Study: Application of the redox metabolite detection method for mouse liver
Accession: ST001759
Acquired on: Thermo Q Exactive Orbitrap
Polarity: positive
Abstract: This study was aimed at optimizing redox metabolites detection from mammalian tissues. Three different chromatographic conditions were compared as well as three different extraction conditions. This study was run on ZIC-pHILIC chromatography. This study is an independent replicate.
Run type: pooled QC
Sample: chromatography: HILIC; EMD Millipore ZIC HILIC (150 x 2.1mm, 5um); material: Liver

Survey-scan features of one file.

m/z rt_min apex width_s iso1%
185.117 1.65 3.3e4 9 -
366.321 1.65 2.3e4 14 -
118.065 1.65 2.1e4 17 -
183.102 1.67 2.7e4 38 -
332.005 1.67 2.3e4 11 -
168.123 1.70 3.3e4 81 -
251.047 1.70 3.2e4 71 -
178.152 1.72 3.5e4 80 -
369.351 1.75 3.5e4 48 -
859.530 1.78 6.6e4 6 -
662.570 1.78 6.3e4 7 -
885.545 1.78 6.2e4 8 -
612.555 1.78 4.4e4 11 -
603.534 1.78 4.0e4 9 -
625.518 1.80 6.7e4 9 -
400.254 1.80 5.7e4 48 -
850.248 1.83 6.5e4 6 -
538.519 1.83 6.5e4 15 -
84.946 1.83 6.0e4 10 -
520.303 1.83 5.3e4 10 -
193.170 1.83 4.8e4 30 -
400.305 1.83 4.2e4 98 -
463.130 1.85 6.5e4 7 -
87.509 1.85 6.5e4 16 -
796.519 1.85 6.4e4 28 -
92.733 1.85 6.2e4 9 -
858.588 1.85 6.1e4 9 -
90.178 1.85 5.9e4 10 -
313.273 1.85 5.8e4 7 -
84.945 1.85 5.0e4 7 -
862.543 1.88 6.6e4 15 -
87.286 1.88 6.4e4 13 -
898.576 1.88 6.3e4 7 -
89.954 1.88 6.2e4 7 -
81.393 1.88 5.5e4 7 -
746.604 1.88 5.3e4 12 -
90.176 1.88 4.3e4 12 -
768.587 1.90 6.2e4 19 -
445.119 1.90 6.0e4 12 -
824.614 1.90 4.5e4 7 -
